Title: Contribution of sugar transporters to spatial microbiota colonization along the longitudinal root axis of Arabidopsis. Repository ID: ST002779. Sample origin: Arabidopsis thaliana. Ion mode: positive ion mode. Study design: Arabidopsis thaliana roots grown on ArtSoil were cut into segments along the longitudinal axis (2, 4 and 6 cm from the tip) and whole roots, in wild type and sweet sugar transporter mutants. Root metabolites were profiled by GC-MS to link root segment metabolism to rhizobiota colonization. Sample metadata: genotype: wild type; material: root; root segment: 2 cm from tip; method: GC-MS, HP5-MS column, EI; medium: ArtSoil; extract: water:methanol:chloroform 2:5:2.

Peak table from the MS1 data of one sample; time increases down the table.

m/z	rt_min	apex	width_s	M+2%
275.127	14.20	2.7e3	2	-
117.042	14.22	1.9e3	2	-
264.122	14.23	7.3e3	2	-
116.057	14.25	2.1e3	2	-
133.048	14.27	3.1e3	5	-
207.043	14.27	1.3e4	2	16
281.065	14.27	1.3e4	2	18
295.117	14.27	1.2e4	2	19
369.141	14.27	6.3e3	2	28
247.115	14.27	2.9e3	2	-
355.090	14.27	2.9e3	2	-
335.169	14.27	2.3e3	4	-
243.133	14.27	2.1e3	2	-
267.019	14.27	1.9e3	2	-
341.035	14.27	3.0e3	2	27
150.063	14.28	2.6e3	5	-
217.116	14.28	1.1e4	2	-
117.040	14.28	3.2e3	4	-
133.044	14.28	2.9e3	2	-
204.110	14.28	1.3e4	1	8
191.102	14.28	9.0e3	1	9
189.094	14.28	2.0e3	6	-
345.189	14.30	2.6e3	2	-
130.070	14.30	6.7e3	3	-
213.095	14.31	1.2e4	2	-
227.113	14.31	3.6e3	2	-
84.032	14.31	2.8e3	2	-
227.111	14.31	3.6e3	2	-
184.050	14.35	1.9e3	4	-
110.027	14.35	1.4e4	2	-
361.187	14.35	1.4e4	1	20
204.110	14.35	1.3e4	2	-
191.102	14.35	1.0e4	2	-
129.076	14.35	6.7e3	1	-
205.113	14.35	4.2e3	2	-
243.132	14.35	4.1e3	2	-
133.042	14.35	4.1e3	3	-
169.078	14.35	4.0e3	2	-
331.182	14.35	3.4e3	2	-
271.134	14.35	2.6e3	2	-
305.156	14.35	2.3e3	2	-
333.187	14.35	2.2e3	2	-
467.236	14.35	2.1e3	1	-
189.089	14.36	5.1e3	1	-
169.076	14.36	4.3e3	2	-
271.130	14.36	2.7e3	2	-
103.011	14.37	2.0e3	1	-
246.121	14.37	1.9e3	3	-
157.040	14.37	1.3e4	2	-
316.120	14.37	1.2e4	2	-
245.116	14.37	4.9e3	3	-
157.072	14.38	1.1e4	2	-
207.045	14.40	2.3e3	2	-
110.103	14.40	1.9e3	2	-
204.110	14.40	9.3e3	2	-
133.056	14.40	4.9e3	2	-
96.087	14.40	1.9e3	2	-
189.088	14.41	7.8e3	2	-
277.161	14.41	7.8e3	2	14
129.074	14.41	3.4e3	2	-
173.096	14.41	3.4e3	1	-
172.105	14.41	2.8e3	3	-
201.109	14.41	2.2e3	2	-
333.171	14.41	2.0e3	2	-
335.188	14.41	1.9e3	2	-
364.198	14.41	7.3e3	2	17
292.149	14.46	1.1e4	2	15
306.162	14.46	3.1e3	2	-
275.127	14.46	1.3e4	2	-
305.158	14.46	7.6e3	2	-
345.155	14.46	2.1e3	2	-
205.118	14.46	1.3e4	2	-
319.172	14.46	8.4e3	2	-
89.046	14.46	5.6e3	4	-
220.109	14.46	5.0e3	2	-
435.203	14.46	3.8e3	2	-
221.100	14.46	3.1e3	3	-
206.116	14.46	2.8e3	2	-
248.129	14.46	2.2e3	2	-
301.147	14.46	2.0e3	1	-
155.055	14.46	1.8e3	1	-
117.045	14.47	1.0e4	2	-
204.108	14.47	9.3e3	2	-
129.066	14.47	8.5e3	1	-
101.053	14.47	6.7e3	2	-
143.065	14.47	5.6e3	2	-
361.156	14.47	3.5e3	2	-
216.103	14.47	3.0e3	2	-
365.186	14.47	2.9e3	1	-
113.034	14.47	2.8e3	2	-
207.044	14.47	2.6e3	6	-
303.150	14.47	2.5e3	2	-
320.171	14.47	2.5e3	1	-
169.076	14.47	2.4e3	2	-
103.011	14.47	2.3e3	25	-
271.100	14.47	2.3e3	1	-
135.056	14.47	2.0e3	1	-
176.073	14.47	1.9e3	2	-
174.079	14.47	1.4e4	2	-
133.052	14.47	1.4e4	2	-
